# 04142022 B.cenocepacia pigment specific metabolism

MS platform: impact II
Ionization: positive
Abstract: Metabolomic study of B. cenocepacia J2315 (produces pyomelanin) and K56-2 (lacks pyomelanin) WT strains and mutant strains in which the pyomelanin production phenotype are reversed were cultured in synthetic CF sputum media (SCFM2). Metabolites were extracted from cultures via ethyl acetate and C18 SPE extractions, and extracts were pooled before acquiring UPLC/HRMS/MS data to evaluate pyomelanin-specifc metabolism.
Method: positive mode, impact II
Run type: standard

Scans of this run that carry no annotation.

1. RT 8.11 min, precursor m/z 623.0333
#M/Z I
623.0322 84
558.0182 41
541.0099 13
540.0065 100
478.9884 8
477.9896 56
475.9936 41
457.9850 12
455.9878 33
415.9726 29
413.9773 39
411.9819 7
395.9655 11
393.9709 51
373.9651 10
371.9683 7
353.9572 12
352.9452 9
351.9605 24
349.9649 10
333.9515 11
331.9537 38
329.9574 12
311.9468 11
309.9514 8
292.9233 7
291.9384 14
290.9273 15
289.9434 26
287.9474 8
274.9325 10
269.9378 17
267.9421 9
248.9801 8
229.9215 8
125.9920 14

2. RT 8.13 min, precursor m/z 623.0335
#M/Z I
623.0319 96
558.0179 35
541.0113 11
540.0068 100
478.9862 8
477.9898 56
475.9931 39
457.9843 10
455.9879 33
415.9732 27
413.9770 33
395.9674 8
393.9716 56
391.9747 8
373.9646 12
353.9560 13
352.9442 9
351.9594 23
349.9657 8
333.9500 12
331.9537 33
329.9587 9
311.9467 11
292.9245 9
291.9387 10
290.9282 15
289.9437 24
287.9488 10
274.9319 8
269.9376 21
267.9424 9
248.9797 10
229.9216 8
227.9274 7
186.9641 11
125.9916 15

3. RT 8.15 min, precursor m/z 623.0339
#M/Z I
623.0316 100
558.0178 29
541.0117 11
540.0068 83
477.9900 44
475.9953 35
457.9831 9
455.9889 24
415.9723 21
413.9763 24
395.9634 6
393.9712 43
373.9649 8
353.9560 10
352.9429 6
351.9610 17
349.9647 6
333.9492 10
331.9545 26
329.9590 9
311.9482 9
309.9522 5
291.9390 11
290.9279 12
289.9433 14
287.9477 7
274.9323 5
269.9363 13
267.9435 5
245.9372 5
227.9259 4
125.9921 12

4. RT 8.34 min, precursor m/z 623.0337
#M/Z I
623.0319 100
558.0169 38
541.0110 12
540.0073 85
478.9879 7
477.9894 57
475.9949 37
457.9842 12
455.9880 38
416.9670 7
415.9721 33
413.9775 33
395.9656 10
393.9712 59
391.9771 7
373.9644 11
353.9563 13
352.9461 9
351.9601 21
349.9647 9
333.9515 11
331.9548 32
329.9588 9
311.9478 11
309.9535 9
292.9241 9
291.9395 17
290.9281 16
289.9441 21
287.9484 9
269.9377 15
267.9412 8
248.9799 7
227.9267 8
186.9635 8
125.9915 14

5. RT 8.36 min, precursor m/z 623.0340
#M/Z I
623.0319 83
558.0170 35
541.0106 11
540.0073 100
478.9873 8
477.9903 48
475.9939 39
457.9843 14
455.9879 37
415.9739 23
414.9656 7
413.9773 33
395.9675 9
393.9717 52
391.9742 6
373.9640 11
371.9692 7
353.9567 14
352.9435 10
351.9604 22
349.9648 6
333.9492 11
331.9540 36
329.9592 9
311.9487 9
309.9512 8
291.9389 12
290.9280 13
289.9435 24
287.9463 8
274.9321 8
269.9386 20
267.9408 7
248.9810 7
186.9637 8
125.9916 12

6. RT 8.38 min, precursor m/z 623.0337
#M/Z I
623.0315 100
558.0169 38
541.0099 11
540.0078 100
478.9895 8
477.9899 54
475.9943 37
457.9847 11
455.9881 34
415.9734 29
413.9767 37
395.9675 11
393.9716 46
391.9749 6
373.9635 9
371.9683 6
353.9558 10
352.9447 8
351.9608 21
349.9664 9
333.9501 12
331.9543 31
329.9589 14
311.9485 10
309.9519 9
291.9391 12
290.9277 12
289.9438 23
287.9494 11
274.9331 10
269.9371 14
267.9425 7
248.9810 6
229.9211 7
186.9637 7
125.9922 12

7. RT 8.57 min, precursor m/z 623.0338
#M/Z I
623.0308 91
558.0176 36
541.0091 12
540.0067 100
477.9906 52
475.9940 41
457.9842 11
455.9874 35
415.9723 26
413.9774 37
411.9807 10
395.9670 9
393.9712 54
391.9734 10
373.9652 11
353.9565 12
352.9438 7
351.9612 21
349.9659 8
333.9495 13
331.9546 35
329.9583 11
311.9486 8
292.9225 8
291.9386 13
290.9288 15
289.9437 21
287.9491 8
274.9334 9
269.9391 16
267.9426 9
248.9793 7
248.9174 7
229.9220 7
186.9634 10
125.9922 13

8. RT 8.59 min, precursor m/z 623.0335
#M/Z I
623.0320 95
558.0169 39
541.0086 13
540.0075 100
477.9900 57
475.9951 41
457.9829 10
455.9890 40
415.9743 31
413.9773 36
395.9685 12
393.9716 56
391.9755 8
373.9654 12
353.9559 11
352.9475 7
351.9608 25
349.9641 8
333.9496 11
331.9543 35
329.9604 11
311.9480 10
309.9534 11
292.9225 8
291.9400 16
290.9274 14
290.0063 7
289.9443 24
287.9481 9
274.9330 10
269.9369 16
267.9420 8
248.9815 7
227.9272 7
186.9642 8
125.9914 15

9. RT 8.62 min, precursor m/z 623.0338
#M/Z I
623.0308 93
558.0173 40
541.0093 12
540.0065 100
478.9930 8
477.9897 58
475.9951 39
457.9851 10
455.9888 35
415.9740 24
413.9770 32
411.9795 7
395.9663 10
393.9714 52
391.9755 9
373.9640 8
371.9700 7
353.9539 10
351.9611 24
333.9495 11
331.9539 35
329.9581 11
311.9482 11
309.9532 10
292.9236 7
291.9384 10
290.9279 11
289.9437 24
287.9488 8
274.9338 9
269.9364 18
267.9421 7
248.9792 8
229.9225 7
186.9630 9
125.9919 17

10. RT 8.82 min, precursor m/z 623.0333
#M/Z I
623.0308 100
558.0176 29
541.0106 12
540.0067 98
477.9892 57
475.9940 35
457.9835 10
455.9878 33
415.9714 28
413.9763 32
411.9819 6
395.9662 12
393.9708 56
391.9728 6
373.9655 12
353.9565 9
352.9435 9
351.9603 22
349.9649 8
333.9491 11
331.9543 33
329.9591 9
311.9496 9
309.9530 7
292.9243 7
291.9397 11
290.9283 13
289.9438 20
287.9482 7
274.9327 10
269.9380 17
267.9423 10
248.9806 8
229.9221 6
186.9632 9
125.9924 14

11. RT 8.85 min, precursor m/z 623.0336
#M/Z I
623.0319 100
558.0181 34
541.0126 11
540.0062 92
478.9832 8
477.9893 46
475.9946 31
457.9849 10
455.9873 33
415.9723 24
413.9774 32
395.9664 9
393.9712 40
391.9766 7
373.9661 10
371.9696 6
353.9557 10
352.9473 6
351.9596 21
349.9649 8
333.9495 9
331.9539 27
329.9588 8
311.9478 9
309.9516 8
291.9377 10
290.9278 13
289.9420 20
287.9474 8
274.9323 10
269.9369 15
267.9413 8
248.9805 6
229.9211 7
186.9637 8
125.9913 12

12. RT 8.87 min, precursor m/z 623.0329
#M/Z I
623.0316 93
558.0181 36
541.0073 9
540.0063 100
477.9890 59
475.9936 38
457.9846 11
455.9889 37
415.9724 26
413.9768 40
395.9649 16
393.9717 61
391.9757 9
373.9649 11
371.9693 8
353.9578 13
352.9437 9
351.9607 25
349.9636 8
333.9507 13
331.9542 34
329.9607 12
311.9474 12
309.9511 11
292.9224 10
291.9395 16
290.9275 14
289.9436 25
287.9479 11
274.9319 12
269.9376 21
267.9423 10
229.9229 9
227.9268 7
186.9627 10
125.9920 14

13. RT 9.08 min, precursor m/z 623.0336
#M/Z I
623.0311 100
558.0162 34
541.0089 11
540.0066 91
477.9893 51
475.9941 34
457.9833 10
455.9879 34
415.9733 23
413.9769 29
395.9661 7
393.9709 50
391.9753 6
373.9647 11
371.9687 6
353.9557 14
352.9453 9
351.9598 18
333.9515 12
331.9542 30
329.9590 9
311.9474 10
309.9496 6
292.9250 7
291.9386 15
290.9285 10
290.0057 5
289.9436 17
274.9324 6
269.9366 13
267.9406 8
248.9794 6
247.9344 6
229.9213 6
186.9633 6
125.9912 12

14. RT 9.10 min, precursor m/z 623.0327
#M/Z I
623.0323 79
558.0174 34
541.0120 12
540.0063 100
478.9923 7
477.9900 53
475.9943 39
457.9831 11
455.9885 37
415.9726 25
413.9779 30
395.9649 10
393.9709 61
373.9646 10
354.9414 8
353.9565 13
352.9450 7
351.9599 24
349.9628 7
333.9499 11
331.9539 35
329.9592 10
311.9465 7
309.9513 9
292.9229 6
291.9384 12
290.9274 15
289.9433 23
287.9483 9
274.9318 9
269.9370 18
267.9423 10
248.9793 8
186.9631 10
168.0018 6
125.9911 11

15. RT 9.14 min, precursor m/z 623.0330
#M/Z I
623.0316 100
558.0183 38
541.0079 13
540.0065 90
477.9904 60
475.9952 39
457.9828 14
455.9872 35
415.9727 25
413.9774 32
411.9823 6
395.9660 10
393.9710 52
373.9648 12
371.9699 8
353.9562 11
352.9464 9
351.9610 20
349.9677 9
333.9488 13
331.9534 32
329.9585 13
311.9482 11
309.9517 9
292.9242 8
291.9395 13
290.9280 17
289.9439 19
287.9485 6
274.9337 9
269.9371 17
267.9421 10
248.9801 7
227.9279 7
186.9633 7
125.9923 14

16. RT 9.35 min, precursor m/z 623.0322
#M/Z I
623.0316 100
558.0172 35
541.0087 13
540.0068 93
477.9903 51
475.9937 41
457.9840 10
455.9881 34
415.9734 34
413.9769 34
395.9698 9
393.9706 58
391.9768 7
373.9633 11
371.9679 8
353.9548 8
351.9603 21
349.9644 11
333.9498 9
332.9383 6
331.9541 35
329.9578 8
311.9475 9
309.9514 8
291.9379 15
290.9271 16
289.9437 20
287.9469 11
274.9316 7
269.9379 18
267.9426 10
247.9331 8
229.9211 6
227.9265 7
186.9634 8
125.9919 14

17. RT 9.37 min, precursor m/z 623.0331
#M/Z I
623.0313 100
558.0184 36
541.0134 11
540.0064 93
478.9870 8
477.9900 47
475.9941 38
457.9823 13
455.9884 31
416.9601 6
415.9722 26
413.9776 30
411.9829 6
395.9672 8
393.9712 51
373.9651 9
353.9552 15
352.9484 8
351.9604 20
349.9644 8
333.9495 11
331.9535 31
329.9567 10
311.9467 8
309.9507 9
292.9225 6
291.9395 9
290.9269 12
289.9435 17
287.9485 12
274.9329 10
269.9372 18
267.9399 10
227.9272 8
186.9641 10
125.9919 15

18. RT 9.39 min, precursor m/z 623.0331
#M/Z I
623.0309 98
558.0165 35
541.0081 15
540.0067 100
478.9916 10
477.9907 61
475.9935 44
457.9836 12
455.9884 38
415.9731 28
413.9771 33
411.9813 9
395.9687 9
393.9714 58
373.9636 11
371.9703 9
353.9553 13
352.9449 15
351.9601 27
333.9499 14
332.9403 8
331.9546 37
329.9580 12
311.9478 13
309.9521 9
292.9236 9
291.9391 13
290.9285 15
289.9434 25
287.9464 12
274.9330 10
269.9373 14
267.9402 12
227.9260 8
186.9626 11
125.9913 14

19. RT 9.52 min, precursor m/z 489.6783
#M/Z I
489.6774 100
388.1086 2
370.0970 6
343.1210 4
342.1180 41
334.1148 5
333.1123 64
329.1047 3
328.1024 32
324.0536 2
320.0994 4
319.0968 44
314.0870 14
305.0809 17
269.1007 4
268.0970 26

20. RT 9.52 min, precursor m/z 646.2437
#M/Z I
490.6807 6
490.1791 18
489.6773 31
342.1179 18
337.1240 10
336.1206 100
333.1124 29
314.1390 7
268.0968 7

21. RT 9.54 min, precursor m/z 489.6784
#M/Z I
489.6768 100
388.1069 2
370.0965 6
343.1213 4
342.1180 48
334.1150 7
333.1121 72
329.1062 3
328.1022 39
320.1002 3
319.0968 52
314.0865 14
305.0805 19
269.1000 6
268.0966 28
240.0701 2

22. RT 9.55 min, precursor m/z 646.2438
#M/Z I
490.6797 6
490.1790 19
489.6771 32
342.1181 17
337.1238 10
336.1205 100
333.1124 30
314.1385 7
268.0969 7

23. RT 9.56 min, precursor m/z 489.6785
#M/Z I
489.6765 84
388.1065 3
370.0969 8
343.1209 5
342.1178 53
334.1159 9
333.1122 100
328.1024 45
324.0544 3
320.0999 6
319.0964 70
314.0862 17
305.0806 27
269.0999 6
268.0971 36
240.0697 3

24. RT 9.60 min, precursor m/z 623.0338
#M/Z I
623.0316 100
558.0163 28
541.0092 12
540.0069 95
477.9907 51
475.9932 37
457.9837 13
455.9876 36
415.9734 20
413.9764 26
411.9807 7
393.9705 55
391.9763 9
353.9572 10
351.9611 20
331.9535 35
329.9579 10
309.9517 9
292.9228 10
291.9398 8
290.9296 14
289.9433 17
287.9474 8
274.9341 8
269.9377 19
267.9415 8
186.9639 8
125.9928 11

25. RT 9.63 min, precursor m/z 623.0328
#M/Z I
623.0312 100
558.0168 33
541.0114 11
540.0066 75
477.9893 49
475.9942 30
457.9830 9
455.9884 35
415.9719 25
413.9767 26
395.9688 9
393.9715 47
391.9782 7
373.9624 8
353.9555 10
351.9603 19
349.9648 8
333.9494 12
331.9548 34
329.9578 9
311.9490 11
309.9515 8
292.9232 6
291.9384 9
290.9271 13
289.9439 20
287.9479 10
274.9331 8
269.9356 16
267.9415 7
248.9802 7
186.9637 9
168.0026 6
125.9918 13

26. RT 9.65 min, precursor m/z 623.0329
#M/Z I
623.0319 93
558.0160 36
541.0089 11
540.0068 100
477.9899 50
475.9947 36
457.9848 12
455.9880 32
415.9737 27
413.9775 30
411.9813 9
395.9669 9
393.9712 54
373.9646 10
353.9568 11
352.9441 8
351.9597 21
349.9659 8
333.9494 10
331.9545 31
329.9578 12
311.9500 9
309.9519 9
291.9378 14
290.9262 15
289.9432 22
288.9310 7
287.9473 7
274.9328 10
269.9377 17
267.9414 9
248.9814 7
229.9221 7
227.9254 7
186.9635 8
125.9917 11

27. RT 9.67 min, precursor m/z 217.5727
#M/Z I
215.0687 27
212.1064 98
206.0651 25
184.1123 100
162.0908 67
84.9963 70

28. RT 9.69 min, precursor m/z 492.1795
#M/Z I
490.1778 100
489.6743 7
343.1205 11
342.1212 12
334.1143 11
333.1127 20
329.1073 6
328.1019 18
320.0989 7
319.0957 18
314.0862 7
305.0809 5
269.1003 10
268.0975 28

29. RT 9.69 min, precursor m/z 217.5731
#M/Z I
215.0708 24
212.1066 100
184.1127 60
162.0913 53
84.9962 46

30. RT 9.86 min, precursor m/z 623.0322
#M/Z I
623.0319 100
558.0173 35
541.0118 14
540.0073 97
477.9901 54
475.9954 32
457.9835 11
455.9879 42
415.9738 27
413.9765 31
395.9659 8
393.9707 55
373.9658 14
371.9682 8
353.9565 12
352.9445 10
351.9601 28
349.9646 10
333.9500 10
331.9543 39
329.9576 9
311.9484 10
309.9520 9
291.9385 12
290.9272 17
289.9442 22
287.9474 10
274.9333 11
269.9385 15
267.9405 9
248.9802 7
245.9367 8
229.9218 8
227.9266 7
186.9629 8
125.9912 16

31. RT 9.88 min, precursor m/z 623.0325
#M/Z I
623.0316 100
558.0185 30
541.0107 11
540.0067 90
477.9904 49
475.9948 36
457.9837 9
455.9879 33
415.9747 22
413.9778 29
411.9815 6
395.9677 8
393.9707 50
373.9654 9
353.9569 12
352.9470 7
351.9613 20
349.9643 6
333.9495 8
332.9379 5
331.9547 31
329.9601 8
311.9466 8
309.9512 8
291.9384 10
290.9297 10
289.9435 20
287.9485 8
274.9337 6
269.9383 12
267.9415 5
229.9207 5
227.9286 5
186.9635 9
168.0026 7
125.9920 13

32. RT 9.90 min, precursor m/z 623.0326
#M/Z I
623.0319 100
558.0199 31
541.0080 12
540.0073 100
477.9906 53
475.9942 43
457.9852 13
455.9886 34
415.9734 26
413.9791 35
393.9712 55
391.9747 8
373.9644 11
371.9692 7
353.9564 9
352.9456 10
351.9603 25
349.9647 7
333.9494 12
331.9557 30
329.9586 11
311.9462 8
309.9527 7
292.9232 8
291.9393 15
290.9286 15
289.9435 23
287.9468 11
274.9322 7
269.9374 16
267.9427 8
229.9221 10
227.9258 7
206.9696 8
186.9632 9
125.9911 19

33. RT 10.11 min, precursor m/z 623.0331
#M/Z I
623.0320 100
559.0214 7
558.0179 35
541.0081 9
540.0068 82
477.9903 48
475.9941 35
457.9858 9
455.9869 32
416.9626 7
415.9720 24
413.9778 30
395.9664 10
393.9718 49
391.9771 6
373.9652 7
353.9568 10
352.9434 7
351.9597 22
349.9642 9
333.9497 8
331.9540 27
329.9587 12
311.9490 8
309.9515 9
291.9393 10
290.9266 11
289.9444 17
287.9483 8
274.9327 8
269.9376 12
267.9411 6
248.9794 7
229.9227 6
186.9629 8
125.9926 9

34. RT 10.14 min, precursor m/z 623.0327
#M/Z I
623.0317 81
558.0181 29
541.0104 11
540.0063 100
477.9904 47
475.9936 43
457.9830 11
455.9869 31
415.9733 23
413.9777 27
411.9839 6
395.9651 8
393.9713 49
391.9773 6
373.9631 10
371.9675 6
353.9574 7
352.9441 7
351.9602 18
349.9654 6
333.9490 11
331.9535 30
329.9581 9
311.9470 8
309.9528 7
291.9379 9
290.9283 16
289.9430 23
287.9472 8
274.9328 8
269.9380 16
267.9409 6
229.9228 7
227.9263 6
186.9635 8
125.9914 11

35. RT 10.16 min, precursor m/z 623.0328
#M/Z I
623.0313 93
558.0173 37
541.0086 12
540.0063 100
477.9894 56
475.9948 40
457.9832 9
455.9873 35
415.9723 33
413.9776 32
411.9795 7
395.9653 12
393.9707 52
391.9756 9
373.9654 8
353.9557 14
352.9437 8
351.9600 23
349.9641 8
333.9491 12
331.9542 34
329.9606 9
311.9483 9
309.9535 8
292.9232 7
291.9390 12
290.9276 12
289.9436 21
287.9464 10
274.9329 10
269.9374 19
267.9425 9
227.9278 6
206.9699 6
186.9635 10
125.9922 16

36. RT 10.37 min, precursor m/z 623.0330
#M/Z I
623.0311 100
558.0168 35
541.0106 10
540.0071 98
477.9894 61
475.9939 35
457.9842 12
455.9876 33
415.9727 27
413.9773 33
395.9644 10
393.9697 54
391.9738 8
373.9651 9
353.9560 11
352.9443 8
351.9603 23
349.9642 7
333.9498 9
331.9534 32
329.9581 12
311.9473 9
292.9244 8
291.9380 14
290.9268 15
289.9428 21
287.9479 7
274.9324 10
269.9366 19
267.9400 8
248.9795 6
227.9254 7
206.9701 6
186.9635 6
168.0020 7
125.9914 13

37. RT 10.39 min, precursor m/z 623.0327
#M/Z I
623.0326 94
558.0190 37
541.0105 11
540.0071 100
477.9913 53
475.9939 43
457.9852 11
455.9897 35
415.9726 27
413.9775 37
395.9669 11
393.9717 56
391.9754 8
373.9670 11
371.9707 8
354.9420 8
353.9547 11
352.9431 9
351.9599 26
349.9649 8
333.9510 12
331.9547 38
329.9589 9
311.9465 12
309.9525 9
292.9242 9
291.9381 15
290.9271 15
289.9444 21
287.9469 9
274.9326 10
269.9375 19
267.9415 8
248.9793 8
186.9628 11
125.9918 17

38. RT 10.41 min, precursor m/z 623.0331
#M/Z I
623.0309 92
558.0185 39
541.0112 11
540.0066 100
477.9898 49
475.9940 39
457.9832 11
455.9869 33
415.9711 27
413.9776 32
395.9669 10
393.9709 52
391.9735 10
373.9648 11
371.9695 8
353.9567 13
352.9451 10
351.9610 25
349.9638 7
333.9494 11
331.9541 40
329.9586 11
311.9485 13
309.9532 9
291.9382 14
290.9279 18
289.9431 25
287.9480 12
274.9330 8
269.9370 21
267.9411 11
248.9802 7
229.9211 6
227.9263 7
186.9629 10
125.9921 14

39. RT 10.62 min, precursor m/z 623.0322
#M/Z I
623.0306 100
558.0161 28
541.0109 10
540.0067 93
477.9890 51
475.9930 40
457.9824 11
455.9876 35
415.9718 28
413.9781 31
411.9808 7
395.9657 11
393.9708 54
391.9751 7
373.9629 10
371.9688 7
353.9545 12
352.9451 8
351.9592 25
349.9625 8
333.9494 9
331.9538 33
329.9582 9
311.9472 12
292.9231 6
291.9393 11
290.9277 13
289.9429 22
287.9474 10
274.9328 7
269.9372 15
267.9431 9
248.9815 6
229.9219 6
186.9629 8
125.9918 12

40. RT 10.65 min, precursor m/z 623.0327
#M/Z I
623.0318 87
558.0173 35
541.0114 12
540.0067 100
478.9881 7
477.9900 59
475.9929 41
457.9846 14
455.9888 36
415.9732 32
413.9771 32
395.9671 9
393.9713 60
373.9644 10
353.9557 16
352.9462 9
351.9596 27
349.9668 9
333.9504 13
331.9536 40
329.9582 14
311.9475 8
309.9510 9
292.9247 8
291.9376 12
290.9285 18
289.9428 26
287.9484 9
274.9333 8
269.9368 20
267.9404 9
247.9321 7
229.9224 9
186.9638 9
168.0014 8
125.9916 16
